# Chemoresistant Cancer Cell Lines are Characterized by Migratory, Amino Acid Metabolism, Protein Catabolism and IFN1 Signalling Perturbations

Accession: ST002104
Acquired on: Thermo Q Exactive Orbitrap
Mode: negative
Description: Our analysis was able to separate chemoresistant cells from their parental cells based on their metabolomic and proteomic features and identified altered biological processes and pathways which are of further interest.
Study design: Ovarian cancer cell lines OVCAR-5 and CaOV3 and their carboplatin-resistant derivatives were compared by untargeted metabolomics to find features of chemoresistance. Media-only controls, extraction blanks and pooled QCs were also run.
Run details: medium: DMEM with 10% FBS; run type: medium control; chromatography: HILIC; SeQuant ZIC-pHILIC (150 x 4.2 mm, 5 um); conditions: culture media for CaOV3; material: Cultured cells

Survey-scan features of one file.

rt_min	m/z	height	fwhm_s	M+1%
11.49	382.7015	4.0e5	14	-
11.49	430.6803	3.8e5	13	-
11.49	187.9024	3.4e5	10	-
11.49	205.8162	3.1e5	36	-
11.49	241.8515	2.7e5	15	-
11.49	343.7456	2.5e5	18	-
11.49	388.6958	2.4e5	15	-
11.49	394.6602	2.3e5	19	-
11.49	275.8378	2.2e5	13	-
11.49	254.8122	2.0e5	9	-
11.49	222.8034	1.8e5	5	-
11.50	143.9186	1.7e6	18	-
11.50	263.7775	1.1e6	20	-
11.50	239.8189	5.7e5	11	-
11.50	290.7971	4.1e5	12	-
11.50	410.7162	2.7e5	16	-
11.50	243.8144	2.6e5	12	-
11.50	358.0532	2.1e5	12	-
11.50	203.0922	1.8e5	4	-
11.52	384.7001	7.8e5	16	-
11.52	234.8492	6.1e5	16	-
11.52	355.6832	3.7e5	13	-
11.53	357.6808	8.5e5	18	-
11.53	150.9206	6.5e5	17	-
11.53	361.6759	4.0e5	15	-
11.53	192.8181	3.0e5	10	-
11.53	171.1386	1.9e5	8	-
11.55	321.7836	1.7e6	15	-
11.55	163.8818	1.5e6	27	-
11.55	319.7854	1.4e6	15	-
11.55	252.8149	1.0e6	17	-
11.55	337.7516	8.9e5	15	-
11.55	240.8088	6.7e5	9	-
11.55	386.6979	6.4e5	15	-
11.55	213.7898	6.4e5	20	-
11.55	238.8108	5.1e5	10	-
11.55	194.8158	3.8e5	10	-
11.55	152.9189	3.6e5	14	-
11.55	239.8534	2.7e5	14	-
11.55	277.8365	2.0e5	13	-
11.55	190.9080	1.9e5	14	-
11.55	265.7753	1.8e5	11	-
11.55	267.7473	1.8e5	32	-
11.56	359.6783	7.5e5	18	-
11.56	211.7918	4.3e5	24	-
11.56	215.7871	3.8e5	20	-
11.56	242.8063	2.2e5	12	-
11.58	252.8907	1.8e6	10	-
11.58	123.9885	1.5e6	17	-
11.58	124.9911	6.5e5	16	-
11.58	204.9076	1.9e5	8	-
11.58	408.7181	1.8e5	11	-
11.61	241.8985	8.0e5	4	-
11.61	124.9838	2.4e5	10	-
11.61	443.0306	2.3e5	8	-
11.61	244.8965	1.8e5	10	-
11.63	224.8708	1.6e6	6	-
11.63	339.7493	1.4e6	17	-
11.63	242.0779	1.2e6	16	-
11.63	341.7475	1.1e6	16	-
11.63	226.8690	7.9e5	7	-
11.63	273.0759	7.8e5	19	-
11.63	323.7819	7.0e5	16	-
11.63	209.9485	6.3e5	12	-
11.63	400.8598	5.6e5	10	-
11.63	402.8585	5.5e5	11	-
11.63	428.6821	5.2e5	19	-
11.63	277.9414	4.7e5	13	-
11.63	255.8893	3.9e5	8	-
11.63	373.8415	2.4e5	13	-
11.63	228.8665	2.4e5	9	-
11.63	225.9263	2.2e5	10	-
11.63	223.8096	1.8e5	26	-
11.64	222.8738	1.4e6	8	-
11.64	214.0214	3.2e5	12	-
11.64	231.9433	3.2e5	14	-
11.64	130.0921	1.8e5	9	-
11.66	275.9429	1.0e6	12	-
11.67	288.1562	6.3e5	36	-
11.69	205.7950	2.7e5	10	-
11.69	145.0284	1.8e5	12	-
11.70	250.9217	3.5e5	22	-
11.70	375.8395	3.1e5	15	-
11.70	251.0941	1.9e5	5	-
11.70	278.7107	1.8e5	7	-
11.72	333.8791	2.0e5	16	-
11.73	146.0820	7.7e5	16	-
11.73	248.9243	4.5e5	20	-
11.73	364.9805	2.6e5	16	-
11.75	230.9580	4.0e5	16	-
11.75	167.0574	3.4e5	126	-
11.75	306.0575	2.0e5	7	-
11.76	145.0698	2.4e5	12	-
11.76	145.0592	2.3e5	12	-
11.76	232.9561	2.0e5	16	-
11.78	516.3291	4.3e5	24	-
11.78	269.9676	3.3e5	12	-
11.78	283.0776	1.9e5	12	-
11.81	101.0241	4.5e5	47	-
11.81	101.0605	3.5e5	25	-
